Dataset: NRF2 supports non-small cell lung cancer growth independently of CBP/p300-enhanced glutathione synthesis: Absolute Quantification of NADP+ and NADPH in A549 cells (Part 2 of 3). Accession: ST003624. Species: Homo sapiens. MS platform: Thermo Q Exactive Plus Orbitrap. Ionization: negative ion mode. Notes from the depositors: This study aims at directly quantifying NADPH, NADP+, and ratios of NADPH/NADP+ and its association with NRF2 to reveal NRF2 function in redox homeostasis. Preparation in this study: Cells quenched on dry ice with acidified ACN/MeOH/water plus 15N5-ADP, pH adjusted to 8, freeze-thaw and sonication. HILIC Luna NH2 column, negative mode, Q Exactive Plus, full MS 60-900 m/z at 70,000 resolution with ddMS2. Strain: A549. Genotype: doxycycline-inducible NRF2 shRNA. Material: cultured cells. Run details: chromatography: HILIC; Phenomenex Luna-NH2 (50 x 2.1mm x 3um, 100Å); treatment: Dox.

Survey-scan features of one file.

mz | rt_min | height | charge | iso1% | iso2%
62.022 | 1.03 | 9.8e4 | - | - | -
178.934 | 1.03 | 7.3e4 | - | - | -
174.095 | 1.04 | 3.8e5 | - | - | -
174.002 | 1.04 | 2.2e5 | - | - | -
236.976 | 1.04 | 1.6e5 | - | - | -
158.072 | 1.04 | 1.0e5 | - | - | -
250.992 | 1.04 | 9.3e4 | - | - | -
162.961 | 1.04 | 8.7e4 | - | - | -
241.146 | 1.04 | 8.6e4 | - | - | -
233.155 | 1.04 | 7.7e4 | - | - | -
294.981 | 1.04 | 7.4e4 | - | - | -
244.963 | 1.04 | 7.3e4 | - | - | -
361.011 | 1.04 | 6.5e4 | - | - | -
186.104 | 1.05 | 1.5e6 | - | - | -
141.012 | 1.05 | 9.8e5 | - | - | -
173.086 | 1.05 | 7.5e5 | - | - | -
92.928 | 1.05 | 6.7e5 | - | - | -
220.945 | 1.05 | 2.9e5 | - | - | -
217.014 | 1.05 | 2.9e5 | - | - | -
256.996 | 1.05 | 2.8e5 | - | - | -
213.056 | 1.05 | 1.8e5 | - | - | -
173.108 | 1.05 | 1.6e5 | - | - | -
127.006 | 1.05 | 1.4e5 | - | - | -
382.968 | 1.05 | 1.1e5 | - | - | -
354.973 | 1.05 | 8.8e4 | - | - | -
296.988 | 1.05 | 7.2e4 | - | - | -
276.943 | 1.05 | 6.7e4 | - | - | -
222.000 | 1.05 | 6.6e4 | - | - | -
304.940 | 1.05 | 6.5e4 | - | - | -
90.972 | 1.05 | 6.5e4 | - | - | -
123.057 | 1.05 | 6.3e4 | - | - | -
94.925 | 1.05 | 6.1e5 | - | - | -
129.017 | 1.05 | 2.9e5 | - | - | -
113.022 | 1.05 | 2.5e5 | - | - | -
183.993 | 1.05 | 2.4e5 | - | - | -
150.018 | 1.05 | 1.1e5 | - | - | -
196.900 | 1.05 | 9.1e4 | - | - | -
230.002 | 1.05 | 7.1e4 | - | - | -
292.042 | 1.05 | 6.3e4 | - | - | -
211.020 | 1.06 | 1.5e5 | - | - | -
269.005 | 1.06 | 9.4e4 | - | - | -
187.002 | 1.07 | 3.8e5 | - | - | -
201.038 | 1.07 | 2.5e5 | - | - | -
119.947 | 1.07 | 2.3e5 | - | - | -
187.107 | 1.07 | 2.3e5 | - | - | -
320.971 | 1.07 | 1.3e5 | - | - | -
265.996 | 1.07 | 9.3e4 | - | - | -
64.007 | 1.07 | 9.2e4 | - | - | -
438.968 | 1.07 | 8.7e4 | - | - | -
84.991 | 1.07 | 8.5e4 | - | - | -
406.986 | 1.07 | 7.4e4 | - | - | -
320.914 | 1.07 | 6.9e4 | - | - | -
186.993 | 1.07 | 6.5e4 | - | - | -
224.934 | 1.07 | 6.1e4 | - | - | -
253.031 | 1.07 | 3.2e5 | - | - | -
210.039 | 1.07 | 3.1e5 | - | - | -
254.942 | 1.07 | 1.6e5 | - | - | -
157.054 | 1.07 | 1.1e5 | - | - | -
158.962 | 1.07 | 1.0e5 | - | - | -
172.986 | 1.07 | 6.4e4 | - | - | -
175.043 | 1.08 | 1.1e6 | - | - | -
280.978 | 1.08 | 2.6e5 | - | - | -
222.937 | 1.08 | 1.6e5 | - | - | -
336.945 | 1.08 | 1.2e5 | - | - | -
282.976 | 1.08 | 1.2e5 | - | - | -
329.017 | 1.08 | 1.0e5 | - | - | -
254.101 | 1.08 | 7.5e4 | - | - | -
335.034 | 1.08 | 6.1e4 | - | - | -
232.925 | 1.08 | 1.0e6 | - | - | -
157.012 | 1.08 | 6.6e5 | - | - | -
215.138 | 1.08 | 5.7e5 | 1 | 9 | -
286.912 | 1.08 | 4.4e5 | - | - | -
114.020 | 1.08 | 1.6e5 | - | - | -
296.953 | 1.08 | 1.6e5 | - | - | -
233.924 | 1.08 | 1.3e5 | - | - | -
287.986 | 1.08 | 1.1e5 | - | - | -
292.892 | 1.08 | 9.7e4 | - | - | -
360.977 | 1.08 | 8.0e4 | - | - | -
226.013 | 1.08 | 7.7e4 | - | - | -
240.965 | 1.08 | 7.7e4 | - | - | -
278.961 | 1.08 | 7.4e4 | - | - | -
268.901 | 1.08 | 7.4e4 | - | - | -
262.929 | 1.08 | 7.2e4 | - | - | -
234.981 | 1.08 | 6.4e4 | - | - | -
135.971 | 1.09 | 1.0e6 | - | - | -
99.007 | 1.09 | 1.0e6 | - | - | -
284.991 | 1.09 | 8.7e5 | - | - | -
146.983 | 1.09 | 7.8e5 | - | - | -
247.014 | 1.09 | 6.6e5 | 1 | 10 | -
274.962 | 1.09 | 4.8e5 | - | - | -
172.081 | 1.09 | 4.8e5 | - | - | -
198.976 | 1.09 | 4.7e5 | - | - | -
156.965 | 1.09 | 2.9e5 | - | - | -
262.120 | 1.09 | 2.8e5 | - | - | -
238.968 | 1.09 | 2.6e5 | - | - | -
146.966 | 1.09 | 2.5e5 | - | - | -
103.040 | 1.09 | 2.1e5 | - | - | -
356.965 | 1.09 | 2.0e5 | - | - | -
238.911 | 1.09 | 1.7e5 | - | - | -
300.965 | 1.09 | 1.6e5 | - | - | -
